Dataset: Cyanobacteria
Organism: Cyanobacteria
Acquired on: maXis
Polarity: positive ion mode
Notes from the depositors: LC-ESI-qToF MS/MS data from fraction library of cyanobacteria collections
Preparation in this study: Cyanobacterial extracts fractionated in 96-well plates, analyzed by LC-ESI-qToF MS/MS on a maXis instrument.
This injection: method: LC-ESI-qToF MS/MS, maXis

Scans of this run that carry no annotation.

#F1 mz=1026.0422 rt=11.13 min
[158.963, 8]
[226.949, 12]
[277.143, 6]
[351.112, 7]
[391.717, 6]
[430.923, 7]
[447.906, 9]
[467.543, 6]
[494.565, 100]
[495.565, 26]
[496.576, 11]
[498.903, 7]
[514.870, 6]
[734.823, 6]

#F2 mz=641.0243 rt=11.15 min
[155.112, 40]
[225.158, 43]
[226.957, 73]
[252.876, 36]
[279.191, 61]
[311.304, 58]
[327.353, 40]
[352.798, 39]
[515.891, 37]
[539.456, 38]
[577.444, 55]
[637.487, 39]
[639.409, 62]
[639.492, 100]

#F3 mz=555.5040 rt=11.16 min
[131.106, 11]
[226.950, 21]
[301.215, 24]
[302.220, 19]
[307.228, 11]
[327.230, 100]
[328.235, 12]
[497.281, 81]
[498.283, 59]
[500.293, 14]
[521.315, 13]
[552.445, 20]
[553.386, 25]
[553.890, 18]

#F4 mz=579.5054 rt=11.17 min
[157.106, 23]
[231.203, 23]
[297.200, 25]
[301.209, 35]
[302.222, 26]
[309.317, 22]
[327.230, 100]
[351.227, 33]
[363.182, 22]
[366.135, 22]
[576.473, 34]
[576.883, 29]
[577.364, 31]
[577.449, 52]

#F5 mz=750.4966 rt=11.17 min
[158.963, 14]
[226.953, 27]
[321.233, 11]
[479.380, 11]
[494.576, 26]
[583.874, 11]
[693.359, 11]
[709.379, 100]
[710.385, 59]
[711.380, 81]
[712.382, 30]
[746.844, 17]
[747.848, 15]
[748.846, 11]

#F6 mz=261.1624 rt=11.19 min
[178.988, 100]
[180.939, 48]
[180.990, 66]
[188.981, 49]
[190.978, 70]
[212.874, 48]
[242.145, 49]
[248.127, 48]
[259.033, 60]
[259.153, 34]
[259.281, 52]

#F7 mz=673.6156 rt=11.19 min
[200.953, 20]
[234.156, 18]
[235.127, 26]
[274.190, 21]
[275.162, 100]
[276.168, 30]
[315.193, 32]
[346.250, 24]
[627.534, 17]
[669.463, 19]
[669.962, 16]
[670.471, 33]
[670.970, 24]
[671.521, 32]

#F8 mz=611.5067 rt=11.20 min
[226.949, 15]
[268.963, 15]
[279.194, 100]
[282.325, 17]
[301.172, 14]
[307.217, 14]
[327.235, 22]
[329.235, 16]
[333.209, 15]
[354.240, 12]
[608.473, 16]
[608.679, 15]
[608.775, 16]
[609.475, 33]

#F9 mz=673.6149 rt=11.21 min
[235.131, 12]
[275.162, 100]
[276.162, 17]
[344.227, 12]
[345.239, 22]
[346.247, 12]
[347.256, 12]
[627.530, 31]
[628.530, 16]
[669.480, 13]
[669.966, 36]
[670.467, 29]
[670.977, 15]
[671.518, 16]

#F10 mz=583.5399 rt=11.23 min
[254.285, 23]
[275.199, 14]
[301.214, 24]
[303.233, 14]
[327.231, 32]
[328.230, 23]
[329.245, 33]
[330.249, 20]
[363.291, 14]
[580.449, 21]
[580.631, 31]
[581.372, 43]
[581.450, 100]
[581.646, 17]

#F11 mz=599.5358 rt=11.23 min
[158.969, 33]
[192.120, 35]
[215.071, 34]
[226.951, 100]
[294.937, 31]
[301.212, 42]
[319.183, 67]
[362.927, 77]
[430.912, 39]
[492.544, 31]
[596.511, 34]
[596.625, 38]
[597.485, 57]
[597.982, 32]

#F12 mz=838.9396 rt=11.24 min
[158.964, 21]
[226.951, 100]
[227.953, 9]
[298.962, 8]
[362.927, 16]
[430.910, 22]
[498.895, 8]
[566.891, 23]
[567.899, 11]
[634.864, 9]
[702.856, 27]
[706.633, 8]
[770.869, 12]
[835.586, 14]

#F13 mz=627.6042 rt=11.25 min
[152.145, 23]
[226.944, 32]
[236.242, 23]
[298.906, 23]
[327.232, 33]
[340.359, 66]
[357.140, 26]
[450.457, 23]
[541.419, 27]
[559.468, 43]
[579.453, 24]
[624.624, 32]
[625.480, 100]
[625.560, 28]

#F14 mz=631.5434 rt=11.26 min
[158.964, 32]
[213.094, 11]
[226.951, 100]
[327.225, 13]
[329.245, 15]
[351.229, 20]
[353.245, 18]
[354.248, 14]
[362.925, 41]
[430.911, 28]
[498.905, 19]
[628.460, 59]
[628.524, 12]
[629.476, 17]

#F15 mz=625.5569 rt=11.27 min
[262.985, 48]
[275.155, 57]
[293.216, 46]
[311.292, 59]
[322.242, 52]
[340.352, 87]
[362.935, 51]
[520.588, 50]
[541.427, 67]
[581.489, 56]
[622.465, 56]
[622.673, 50]
[623.466, 100]
[625.552, 64]

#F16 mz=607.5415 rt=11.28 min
[150.043, 20]
[189.169, 30]
[226.949, 17]
[262.953, 18]
[268.297, 19]
[277.285, 22]
[301.219, 22]
[301.340, 18]
[307.264, 21]
[327.231, 45]
[355.066, 20]
[563.438, 22]
[591.459, 19]
[605.455, 100]

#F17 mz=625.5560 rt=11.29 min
[275.164, 37]
[311.295, 100]
[340.362, 71]
[422.398, 35]
[436.121, 32]
[541.417, 39]
[555.430, 43]
[581.480, 34]
[583.470, 33]
[622.681, 33]
[623.369, 45]
[623.451, 57]
[623.699, 36]
[625.557, 78]

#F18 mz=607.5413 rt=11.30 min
[63.937, 33]
[101.863, 14]
[207.177, 15]
[226.951, 13]
[325.203, 14]
[327.233, 25]
[329.250, 15]
[331.187, 23]
[351.225, 34]
[355.065, 21]
[377.240, 29]
[447.903, 13]
[604.492, 17]
[605.447, 100]

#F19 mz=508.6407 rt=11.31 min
[121.100, 51]
[208.949, 50]
[216.966, 50]
[226.948, 52]
[270.322, 52]
[307.216, 51]
[308.857, 55]
[371.161, 73]
[371.193, 62]
[439.149, 86]
[492.533, 65]
[505.409, 55]
[505.552, 58]
[506.564, 100]

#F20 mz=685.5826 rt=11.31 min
[171.116, 30]
[183.067, 32]
[195.171, 49]
[200.950, 34]
[201.126, 32]
[214.153, 37]
[226.954, 52]
[279.194, 100]
[481.865, 32]
[501.347, 74]
[682.518, 35]
[682.641, 35]
[683.559, 37]
[685.585, 51]

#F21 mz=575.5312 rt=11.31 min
[99.986, 60]
[155.035, 59]
[233.072, 63]
[281.251, 56]
[305.256, 63]
[306.895, 61]
[348.257, 60]
[351.228, 71]
[371.160, 70]
[460.935, 57]
[480.508, 84]
[492.550, 61]
[520.587, 64]
[573.437, 100]

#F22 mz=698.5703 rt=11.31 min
[218.123, 14]
[226.949, 100]
[259.124, 38]
[271.839, 14]
[299.161, 26]
[362.924, 26]
[430.914, 40]
[431.918, 15]
[498.892, 16]
[540.463, 14]
[566.888, 32]
[651.533, 27]
[695.522, 25]
[696.536, 21]

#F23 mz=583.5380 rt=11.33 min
[239.200, 12]
[261.220, 13]
[275.192, 13]
[301.216, 15]
[327.228, 64]
[328.232, 28]
[329.249, 16]
[331.257, 10]
[536.582, 13]
[541.432, 15]
[580.445, 15]
[580.591, 11]
[580.642, 15]
[581.451, 100]

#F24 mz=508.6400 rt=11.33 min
[227.139, 38]
[232.098, 30]
[257.295, 43]
[264.867, 44]
[268.301, 44]
[270.322, 31]
[306.896, 33]
[371.157, 49]
[459.416, 32]
[496.879, 31]
[503.862, 35]
[505.416, 63]
[505.816, 31]
[506.562, 100]

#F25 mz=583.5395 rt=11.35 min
[160.119, 12]
[226.950, 16]
[279.192, 14]
[282.313, 19]
[301.215, 34]
[327.228, 100]
[328.234, 44]
[329.239, 16]
[362.957, 11]
[484.397, 13]
[536.566, 16]
[541.428, 12]
[580.638, 13]
[581.452, 77]

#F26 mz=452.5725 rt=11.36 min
[185.089, 55]
[187.079, 66]
[190.991, 71]
[202.213, 59]
[228.228, 63]
[242.282, 55]
[268.854, 54]
[320.871, 56]
[371.152, 58]
[385.185, 54]
[409.243, 66]
[413.268, 60]
[449.347, 95]
[450.493, 100]

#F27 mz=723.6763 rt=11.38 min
[177.085, 56]
[226.949, 40]
[245.116, 46]
[245.151, 58]
[329.215, 53]
[395.249, 41]
[413.261, 96]
[589.468, 34]
[675.532, 79]
[685.433, 100]
[686.433, 43]
[687.451, 37]
[719.815, 56]
[721.469, 93]

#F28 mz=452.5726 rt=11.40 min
[44.916, 75]
[169.191, 60]
[188.044, 64]
[199.074, 62]
[200.957, 62]
[207.170, 62]
[221.124, 62]
[275.169, 65]
[351.279, 61]
[371.174, 74]
[385.183, 100]
[420.735, 62]
[438.514, 77]
[450.352, 70]

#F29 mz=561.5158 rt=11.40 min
[249.139, 14]
[279.194, 21]
[284.284, 13]
[341.344, 13]
[493.118, 17]
[508.254, 13]
[546.521, 17]
[558.463, 19]
[558.556, 100]
[559.380, 47]
[559.464, 17]
[559.512, 17]
[559.557, 88]
[561.522, 13]

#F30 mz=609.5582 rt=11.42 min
[158.963, 3]
[226.949, 4]
[282.314, 3]
[305.241, 6]
[307.222, 4]
[327.229, 13]
[328.239, 4]
[331.188, 18]
[332.187, 5]
[371.157, 3]
[591.619, 3]
[606.461, 4]
[606.646, 5]
[607.470, 100]

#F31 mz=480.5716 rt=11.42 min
[95.081, 39]
[226.945, 42]
[228.230, 64]
[256.262, 100]
[257.261, 78]
[258.264, 34]
[259.131, 34]
[269.093, 32]
[279.207, 36]
[284.297, 43]
[413.275, 32]
[414.737, 37]
[423.728, 33]
[477.487, 36]

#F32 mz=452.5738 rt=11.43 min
[158.961, 55]
[195.208, 68]
[197.206, 59]
[226.951, 100]
[226.998, 63]
[228.274, 58]
[261.025, 66]
[336.294, 58]
[384.871, 62]
[385.213, 62]
[413.263, 56]
[424.335, 66]
[436.479, 63]
[450.326, 59]

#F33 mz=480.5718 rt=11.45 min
[130.119, 27]
[152.081, 30]
[174.941, 28]
[205.153, 28]
[228.233, 41]
[229.235, 31]
[254.285, 43]
[256.265, 100]
[312.329, 51]
[331.024, 29]
[344.141, 29]
[473.390, 30]
[477.525, 31]
[478.503, 30]

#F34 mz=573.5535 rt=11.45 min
[98.918, 39]
[185.136, 33]
[198.023, 37]
[226.951, 52]
[290.294, 33]
[297.234, 34]
[312.917, 36]
[371.160, 66]
[507.130, 48]
[570.042, 36]
[570.461, 69]
[571.436, 100]
[571.471, 55]
[571.720, 36]

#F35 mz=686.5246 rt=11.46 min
[185.133, 50]
[222.141, 52]
[226.953, 100]
[228.957, 50]
[239.111, 54]
[272.193, 51]
[279.192, 86]
[291.189, 50]
[329.242, 87]
[342.331, 50]
[583.450, 60]
[615.485, 52]
[684.438, 67]
[686.524, 67]

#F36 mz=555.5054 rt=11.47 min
[226.951, 2]
[327.231, 100]
[328.232, 20]
[329.239, 4]
[553.387, 7]
[553.885, 2]

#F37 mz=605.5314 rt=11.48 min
[226.952, 20]
[281.182, 28]
[284.297, 21]
[291.199, 33]
[301.212, 20]
[329.247, 100]
[331.187, 49]
[345.198, 23]
[351.230, 38]
[520.591, 24]
[544.419, 25]
[602.488, 25]
[603.416, 60]
[603.490, 38]

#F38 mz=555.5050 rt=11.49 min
[327.231, 100]
[328.234, 27]
[329.237, 4]
[553.385, 2]

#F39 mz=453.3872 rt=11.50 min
[137.101, 9]
[187.036, 100]
[188.042, 23]
[216.929, 7]
[228.265, 14]
[249.147, 7]
[320.862, 7]
[354.281, 9]
[371.164, 8]
[384.209, 8]
[385.333, 10]
[386.181, 8]
[403.194, 8]
[450.212, 7]

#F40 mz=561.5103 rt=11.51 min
[158.969, 10]
[204.832, 11]
[279.186, 9]
[283.316, 9]
[287.140, 9]
[294.941, 9]
[329.235, 8]
[362.929, 13]
[414.208, 9]
[558.460, 11]
[558.560, 91]
[559.435, 100]
[559.522, 19]
[559.562, 81]

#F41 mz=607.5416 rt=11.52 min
[282.324, 12]
[284.290, 12]
[301.216, 40]
[317.187, 15]
[329.245, 100]
[330.246, 46]
[331.188, 38]
[331.249, 15]
[332.193, 14]
[351.228, 12]
[377.242, 17]
[378.241, 13]
[404.918, 12]
[605.449, 28]

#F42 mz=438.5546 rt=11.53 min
[185.889, 40]
[214.258, 32]
[301.179, 36]
[371.166, 100]
[372.172, 26]
[373.824, 46]
[374.176, 33]
[377.259, 32]
[381.398, 39]
[393.216, 35]
[435.325, 36]
[436.269, 35]
[436.351, 36]

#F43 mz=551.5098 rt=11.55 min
[88.092, 4]
[148.127, 4]
[243.255, 4]
[251.203, 3]
[255.232, 3]
[301.210, 5]
[327.231, 100]
[327.273, 4]
[328.231, 5]
[426.461, 4]
[429.301, 4]
[430.907, 4]
[519.354, 4]
[549.428, 5]

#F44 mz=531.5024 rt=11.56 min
[97.104, 9]
[123.043, 9]
[158.963, 23]
[165.080, 10]
[207.150, 11]
[226.953, 100]
[227.956, 19]
[315.749, 9]
[362.926, 16]
[528.561, 11]
[529.362, 15]
[529.423, 35]
[529.458, 24]
[529.551, 10]

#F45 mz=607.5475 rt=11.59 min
[301.214, 19]
[302.214, 4]
[305.249, 3]
[327.228, 2]
[329.246, 100]
[330.249, 24]
[331.254, 2]
[605.456, 5]

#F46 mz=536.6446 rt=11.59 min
[137.098, 26]
[226.957, 53]
[265.966, 30]
[283.313, 25]
[284.293, 100]
[284.323, 58]
[294.272, 26]
[352.792, 24]
[382.425, 30]
[533.363, 25]
[533.580, 30]
[533.828, 42]
[534.367, 26]
[534.548, 29]

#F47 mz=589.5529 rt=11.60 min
[144.004, 15]
[147.120, 16]
[184.895, 13]
[251.165, 13]
[252.866, 14]
[279.195, 23]
[315.236, 14]
[315.267, 14]
[367.366, 15]
[529.463, 13]
[586.627, 13]
[587.414, 28]
[587.462, 100]
[587.548, 26]

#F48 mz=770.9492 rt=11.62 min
[158.963, 32]
[226.951, 100]
[243.942, 8]
[293.218, 8]
[354.161, 8]
[362.924, 28]
[430.912, 23]
[431.921, 8]
[498.901, 39]
[499.907, 9]
[566.889, 22]
[567.896, 8]
[634.875, 12]
[634.953, 9]

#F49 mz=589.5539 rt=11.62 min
[133.101, 15]
[210.112, 16]
[211.151, 13]
[252.873, 14]
[308.233, 15]
[322.386, 17]
[339.231, 14]
[387.026, 13]
[388.842, 16]
[415.293, 15]
[554.875, 15]
[586.455, 19]
[587.462, 100]
[587.546, 16]

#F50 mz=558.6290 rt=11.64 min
[129.071, 7]
[175.150, 7]
[226.954, 16]
[279.195, 9]
[299.202, 16]
[327.229, 100]
[328.234, 59]
[329.235, 10]
[352.910, 12]
[420.882, 7]
[464.373, 7]
[491.113, 7]
[555.438, 56]
[556.439, 30]

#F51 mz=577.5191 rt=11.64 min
[235.133, 6]
[263.158, 5]
[277.218, 6]
[282.320, 5]
[305.248, 5]
[327.230, 100]
[328.228, 12]
[351.229, 6]
[383.318, 4]
[405.300, 5]
[508.133, 4]
[536.575, 7]
[574.479, 4]
[575.463, 16]

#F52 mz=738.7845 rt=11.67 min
[158.964, 36]
[226.952, 100]
[362.927, 61]
[411.284, 27]
[430.913, 85]
[435.279, 27]
[446.387, 30]
[485.432, 30]
[502.363, 27]
[628.748, 29]
[736.439, 56]
[736.493, 45]
[736.594, 42]
[736.684, 48]

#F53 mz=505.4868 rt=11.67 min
[165.097, 59]
[167.004, 60]
[184.888, 64]
[255.118, 61]
[256.271, 60]
[256.296, 67]
[268.295, 59]
[339.051, 60]
[346.089, 67]
[372.121, 57]
[439.155, 75]
[502.501, 100]
[502.564, 65]
[503.504, 75]

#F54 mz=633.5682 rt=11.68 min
[157.181, 11]
[158.964, 62]
[226.949, 100]
[327.227, 13]
[353.247, 12]
[362.925, 85]
[377.262, 15]
[430.913, 88]
[498.907, 16]
[536.569, 18]
[573.463, 21]
[630.493, 11]
[630.524, 12]
[631.470, 31]

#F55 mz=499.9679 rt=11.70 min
[137.107, 6]
[150.062, 5]
[158.964, 36]
[223.127, 6]
[226.952, 100]
[294.940, 11]
[362.927, 21]
[432.916, 6]
[433.264, 5]
[495.541, 6]
[496.575, 32]
[496.804, 6]
[497.323, 7]
[497.574, 14]

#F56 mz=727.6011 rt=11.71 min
[186.884, 9]
[197.070, 8]
[226.953, 11]
[250.153, 9]
[592.817, 11]
[685.433, 100]
[686.436, 53]
[687.442, 9]
[723.594, 25]
[724.518, 10]
[724.590, 28]
[725.534, 16]
[725.606, 17]
[727.611, 11]

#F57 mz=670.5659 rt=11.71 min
[158.961, 31]
[226.950, 38]
[233.114, 11]
[235.129, 100]
[275.158, 32]
[347.248, 15]
[359.242, 13]
[362.926, 16]
[442.274, 20]
[443.274, 16]
[626.511, 10]
[627.529, 27]
[628.542, 11]
[667.490, 20]

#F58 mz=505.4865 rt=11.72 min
[90.972, 59]
[115.111, 56]
[256.268, 74]
[256.295, 57]
[320.862, 100]
[371.161, 70]
[427.896, 59]
[443.366, 57]
[449.251, 57]
[502.495, 58]
[503.302, 61]
[503.339, 59]
[503.488, 73]
[505.484, 59]

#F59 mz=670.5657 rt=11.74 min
[226.951, 20]
[234.157, 12]
[235.130, 100]
[275.163, 51]
[311.294, 12]
[347.256, 15]
[362.925, 18]
[363.239, 13]
[420.288, 13]
[442.273, 15]
[627.530, 18]
[628.534, 12]
[667.483, 13]
[668.495, 11]

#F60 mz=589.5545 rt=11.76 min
[261.177, 32]
[279.191, 85]
[280.193, 81]
[281.260, 37]
[287.198, 32]
[308.289, 37]
[320.927, 40]
[362.920, 34]
[506.605, 39]
[524.841, 38]
[556.362, 37]
[571.473, 34]
[587.461, 100]
[587.544, 36]

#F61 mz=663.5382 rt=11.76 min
[129.988, 10]
[158.961, 27]
[226.952, 16]
[362.938, 26]
[383.133, 15]
[398.378, 11]
[439.199, 36]
[440.207, 10]
[495.263, 100]
[496.262, 15]
[551.326, 13]
[607.386, 16]
[608.395, 14]
[660.503, 15]

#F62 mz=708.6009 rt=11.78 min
[439.202, 21]
[440.204, 6]
[495.264, 66]
[496.268, 14]
[497.270, 4]
[551.326, 28]
[552.331, 12]
[553.333, 3]
[607.389, 19]
[608.391, 5]
[663.452, 100]
[664.455, 37]
[665.458, 9]
[705.481, 4]

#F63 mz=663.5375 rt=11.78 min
[158.963, 23]
[226.949, 19]
[383.144, 16]
[439.201, 76]
[440.201, 21]
[495.264, 100]
[496.265, 36]
[551.327, 22]
[552.326, 19]
[554.370, 15]
[607.388, 27]
[608.399, 31]
[661.468, 13]
[661.505, 15]

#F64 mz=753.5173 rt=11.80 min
[94.062, 5]
[226.951, 11]
[430.918, 4]
[685.435, 100]
[686.438, 61]
[687.440, 17]
[688.436, 5]
[693.342, 5]
[709.375, 17]
[710.384, 12]
[711.378, 13]
[712.375, 8]
[749.537, 5]
[750.450, 4]

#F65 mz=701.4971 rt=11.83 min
[158.963, 37]
[226.952, 75]
[259.138, 17]
[294.936, 15]
[362.930, 34]
[420.308, 20]
[430.914, 100]
[498.899, 31]
[633.478, 13]
[634.491, 13]
[685.450, 21]
[698.484, 24]
[698.984, 24]
[699.497, 21]

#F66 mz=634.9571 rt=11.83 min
[158.962, 51]
[193.088, 11]
[226.950, 100]
[294.292, 11]
[294.939, 18]
[325.213, 11]
[357.206, 13]
[362.924, 85]
[363.925, 19]
[430.913, 90]
[467.521, 11]
[508.413, 12]
[537.570, 12]
[633.411, 25]

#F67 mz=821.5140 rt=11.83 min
[161.106, 25]
[175.956, 7]
[205.134, 6]
[226.949, 23]
[279.212, 7]
[431.915, 7]
[455.285, 6]
[493.267, 7]
[662.719, 6]
[685.434, 100]
[685.584, 7]
[686.438, 48]
[687.440, 16]
[785.526, 6]

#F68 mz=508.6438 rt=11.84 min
[226.953, 100]
[256.264, 76]
[256.304, 45]
[294.934, 43]
[333.168, 49]
[355.173, 43]
[374.921, 44]
[439.140, 44]
[442.386, 42]
[461.791, 52]
[505.410, 76]
[505.522, 41]
[506.359, 43]
[506.574, 42]

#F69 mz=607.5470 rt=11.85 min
[303.229, 6]
[304.232, 5]
[327.229, 100]
[328.233, 15]
[329.242, 8]
[605.455, 3]

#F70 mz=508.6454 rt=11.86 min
[226.951, 67]
[256.295, 33]
[282.316, 36]
[285.296, 41]
[286.308, 37]
[343.227, 39]
[372.173, 47]
[437.253, 36]
[439.153, 100]
[466.494, 32]
[473.248, 40]
[488.871, 32]
[505.429, 97]
[506.296, 32]

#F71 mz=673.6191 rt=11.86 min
[158.967, 13]
[235.127, 25]
[263.160, 11]
[275.161, 100]
[276.163, 40]
[276.191, 10]
[346.249, 23]
[347.255, 27]
[362.246, 10]
[627.532, 21]
[628.533, 15]
[669.963, 12]
[670.473, 17]
[671.515, 13]

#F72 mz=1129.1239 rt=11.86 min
[226.952, 12]
[229.119, 4]
[303.230, 3]
[362.929, 5]
[430.913, 5]
[466.533, 100]
[467.538, 26]
[468.539, 4]
[469.330, 4]
[634.887, 4]
[686.424, 4]
[949.970, 4]
[1000.723, 4]
[1127.402, 4]

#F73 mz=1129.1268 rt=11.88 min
[226.950, 10]
[268.961, 6]
[314.278, 5]
[362.924, 12]
[430.912, 13]
[447.900, 8]
[466.534, 100]
[467.539, 22]
[468.353, 6]
[515.889, 7]
[566.891, 11]
[634.861, 6]
[685.434, 8]
[1101.728, 5]

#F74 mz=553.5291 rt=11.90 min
[275.160, 61]
[276.159, 49]
[283.088, 14]
[299.195, 34]
[327.230, 100]
[328.232, 54]
[420.884, 15]
[447.460, 14]
[464.515, 15]
[550.422, 37]
[550.629, 34]
[551.342, 23]
[551.438, 35]
[551.706, 15]

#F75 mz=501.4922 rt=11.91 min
[135.053, 6]
[158.963, 10]
[184.891, 5]
[226.951, 100]
[228.959, 5]
[252.901, 7]
[261.150, 5]
[294.940, 13]
[362.929, 26]
[363.248, 7]
[400.262, 7]
[430.906, 7]
[431.902, 5]
[499.348, 9]

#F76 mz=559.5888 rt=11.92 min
[119.084, 12]
[158.962, 9]
[226.948, 22]
[278.062, 11]
[278.284, 10]
[328.235, 14]
[329.238, 9]
[433.707, 10]
[480.521, 9]
[483.264, 9]
[526.318, 13]
[550.440, 10]
[556.435, 17]
[557.454, 100]

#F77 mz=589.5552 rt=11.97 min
[107.082, 13]
[247.201, 14]
[254.274, 18]
[279.194, 100]
[280.194, 21]
[456.835, 17]
[530.464, 15]
[540.108, 15]
[557.353, 14]
[580.263, 16]
[586.443, 40]
[587.462, 25]
[587.482, 27]
[587.541, 16]

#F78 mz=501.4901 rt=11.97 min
[145.875, 6]
[158.968, 15]
[162.013, 7]
[184.887, 9]
[226.952, 100]
[227.957, 11]
[228.958, 9]
[294.937, 10]
[301.172, 6]
[320.854, 6]
[362.924, 16]
[430.910, 11]
[456.832, 6]
[498.587, 6]

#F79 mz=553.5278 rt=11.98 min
[251.193, 13]
[275.158, 33]
[277.181, 16]
[327.228, 89]
[352.897, 17]
[374.313, 14]
[477.461, 14]
[483.392, 14]
[492.537, 18]
[526.197, 16]
[550.629, 43]
[551.352, 36]
[551.442, 100]
[551.622, 21]

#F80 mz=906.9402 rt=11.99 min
[226.952, 99]
[227.954, 20]
[294.939, 16]
[362.926, 25]
[430.910, 48]
[498.900, 38]
[504.230, 16]
[566.883, 32]
[634.872, 100]
[702.863, 64]
[770.851, 76]
[838.831, 20]
[903.557, 26]
[904.571, 19]

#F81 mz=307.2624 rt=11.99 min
[221.126, 18]
[305.162, 100]
[305.269, 21]
[305.313, 20]

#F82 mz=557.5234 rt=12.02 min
[200.947, 19]
[242.918, 19]
[275.155, 20]
[288.782, 24]
[327.232, 96]
[328.230, 38]
[513.324, 20]
[554.457, 24]
[554.531, 27]
[554.588, 28]
[554.636, 25]
[554.860, 19]
[555.438, 100]
[555.839, 19]

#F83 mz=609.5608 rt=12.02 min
[226.949, 23]
[282.320, 19]
[284.266, 14]
[327.227, 56]
[328.236, 22]
[329.248, 23]
[331.187, 95]
[332.191, 18]
[333.197, 15]
[353.238, 25]
[606.382, 14]
[606.665, 16]
[607.471, 100]
[607.658, 17]

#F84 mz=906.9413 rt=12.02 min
[226.951, 100]
[227.954, 11]
[362.924, 12]
[430.917, 25]
[432.922, 14]
[538.255, 14]
[566.242, 18]
[566.890, 11]
[624.249, 12]
[625.267, 15]
[634.877, 16]
[702.865, 20]
[838.839, 11]
[904.576, 17]

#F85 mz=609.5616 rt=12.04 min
[100.079, 10]
[235.166, 15]
[237.178, 11]
[282.314, 12]
[301.214, 13]
[327.231, 39]
[328.231, 25]
[329.245, 27]
[331.186, 85]
[332.185, 25]
[450.210, 9]
[494.559, 11]
[607.465, 100]
[607.654, 14]

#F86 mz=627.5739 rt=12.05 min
[173.136, 6]
[226.957, 9]
[312.328, 5]
[324.215, 5]
[340.356, 15]
[343.225, 7]
[345.236, 6]
[349.198, 100]
[350.203, 32]
[351.200, 8]
[477.792, 6]
[624.628, 11]
[625.471, 22]
[625.627, 9]

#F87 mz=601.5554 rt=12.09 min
[158.963, 68]
[226.950, 100]
[294.932, 32]
[327.210, 26]
[345.239, 45]
[362.926, 68]
[430.917, 59]
[465.300, 25]
[598.442, 54]
[598.481, 34]
[598.903, 28]
[599.411, 32]
[599.462, 66]
[599.869, 43]

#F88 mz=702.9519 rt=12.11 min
[158.963, 25]
[226.950, 100]
[327.223, 7]
[362.924, 31]
[388.716, 7]
[430.915, 73]
[498.894, 31]
[551.333, 7]
[566.893, 19]
[607.421, 6]
[634.886, 9]
[658.473, 8]
[699.497, 15]
[700.555, 7]

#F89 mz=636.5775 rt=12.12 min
[158.963, 62]
[226.951, 100]
[301.207, 17]
[311.297, 17]
[327.224, 49]
[328.232, 22]
[362.927, 69]
[408.283, 17]
[430.915, 83]
[431.918, 21]
[498.901, 19]
[633.484, 66]
[634.438, 20]
[634.491, 44]

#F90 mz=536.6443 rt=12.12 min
[98.106, 66]
[147.065, 63]
[200.956, 61]
[226.953, 61]
[285.309, 64]
[318.366, 74]
[340.362, 64]
[440.238, 67]
[451.349, 66]
[493.865, 70]
[513.017, 67]
[533.438, 79]
[533.559, 93]
[534.560, 100]

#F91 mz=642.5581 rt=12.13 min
[359.171, 26]
[363.222, 34]
[371.160, 49]
[475.416, 27]
[507.134, 69]
[545.054, 27]
[555.436, 44]
[556.441, 30]
[600.862, 31]
[639.402, 58]
[639.490, 27]
[640.438, 63]
[640.488, 45]
[640.942, 100]
